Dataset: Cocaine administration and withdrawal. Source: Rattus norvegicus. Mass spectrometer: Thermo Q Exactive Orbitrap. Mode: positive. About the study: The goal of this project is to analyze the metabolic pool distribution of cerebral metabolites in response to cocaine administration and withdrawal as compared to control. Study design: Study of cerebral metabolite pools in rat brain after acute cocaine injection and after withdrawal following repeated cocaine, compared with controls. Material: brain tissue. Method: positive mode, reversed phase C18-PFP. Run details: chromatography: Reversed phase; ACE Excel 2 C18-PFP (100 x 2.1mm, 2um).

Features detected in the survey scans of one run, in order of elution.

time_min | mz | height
2.88 | 705.6 | 2.1e4
2.88 | 793.4 | 3.6e4
2.88 | 617.2 | 3.0e4
2.88 | 840.3 | 2.7e4
2.88 | 705.1 | 2.4e4
2.88 | 985.7 | 2.4e4
2.89 | 788.6 | 3.4e4
2.89 | 545.8 | 3.3e4
2.89 | 942.3 | 2.3e4
2.90 | 654.9 | 8.7e4
2.90 | 413.9 | 4.1e4
2.90 | 412.9 | 3.5e4
2.90 | 936.4 | 3.0e4
2.90 | 411.7 | 2.8e4
2.90 | 636.1 | 2.7e4
2.90 | 785.4 | 2.7e4
2.90 | 388.8 | 2.7e4
2.90 | 756.6 | 2.4e4
2.90 | 822.7 | 2.4e4
2.90 | 490.6 | 8.2e4
2.90 | 855.5 | 6.7e4
2.90 | 300.2 | 5.3e4
2.90 | 935.4 | 2.9e4
2.90 | 304.0 | 2.8e4
2.90 | 784.7 | 2.8e4
2.90 | 917.6 | 2.6e4
2.90 | 700.0 | 2.5e4
2.90 | 822.1 | 2.5e4
2.91 | 441.8 | 9.3e4
2.91 | 438.8 | 8.6e4
2.91 | 567.0 | 5.6e4
2.91 | 978.3 | 3.0e4
2.91 | 529.9 | 2.2e4
2.91 | 662.6 | 2.1e4
2.92 | 755.6 | 4.1e4
2.92 | 727.0 | 3.8e4
2.92 | 563.9 | 3.6e4
2.92 | 772.4 | 3.2e4
2.92 | 461.6 | 2.7e4
2.92 | 647.1 | 2.7e4
2.92 | 647.6 | 7.6e4
2.92 | 212.9 | 6.1e4
2.92 | 236.0 | 5.7e4
2.92 | 513.7 | 5.1e4
2.92 | 689.9 | 2.9e4
2.92 | 650.9 | 2.7e4
2.92 | 266.2 | 2.5e4
2.93 | 775.7 | 3.8e4
2.93 | 818.5 | 3.4e4
2.93 | 648.0 | 3.2e4
2.93 | 614.4 | 2.9e4
2.93 | 750.0 | 2.3e4
2.94 | 520.1 | 6.5e4
2.94 | 746.2 | 5.9e4
2.94 | 415.2 | 5.2e4
2.94 | 437.4 | 4.1e4
2.94 | 613.4 | 3.5e4
2.94 | 659.6 | 3.4e4
2.94 | 506.4 | 3.3e4
2.94 | 817.3 | 2.8e4
2.94 | 806.0 | 2.8e4
2.94 | 969.2 | 2.6e4
2.94 | 538.9 | 2.5e4
2.94 | 882.4 | 2.2e4
2.94 | 688.1 | 2.2e4
2.94 | 877.6 | 9.7e4
2.94 | 598.9 | 7.4e4
2.94 | 210.0 | 6.0e4
2.94 | 702.9 | 5.2e4
2.94 | 585.3 | 5.0e4
2.94 | 746.0 | 4.9e4
2.94 | 613.8 | 4.0e4
2.94 | 850.8 | 3.6e4
2.94 | 885.2 | 3.6e4
2.94 | 601.1 | 3.5e4
2.94 | 233.2 | 3.4e4
2.94 | 440.2 | 3.1e4
2.94 | 754.3 | 2.5e4
2.94 | 656.9 | 2.5e4
2.94 | 113.2 | 2.3e4
2.95 | 666.5 | 5.3e4
2.95 | 663.6 | 5.0e4
2.95 | 615.5 | 3.3e4
2.95 | 730.0 | 2.7e4
2.95 | 816.5 | 2.5e4
2.95 | 734.7 | 2.3e4
2.95 | 670.1 | 2.3e4
2.95 | 543.2 | 2.2e4
2.96 | 810.4 | 7.7e4
2.96 | 612.6 | 4.7e4
2.96 | 843.5 | 3.2e4
2.96 | 645.0 | 2.7e4
2.96 | 853.7 | 2.3e4
2.96 | 677.1 | 2.2e4
2.96 | 444.7 | 8.8e4
2.96 | 911.7 | 3.0e4
2.96 | 754.8 | 2.8e4
2.96 | 729.5 | 2.7e4
2.96 | 842.5 | 2.4e4
2.97 | 352.3 | 4.7e4
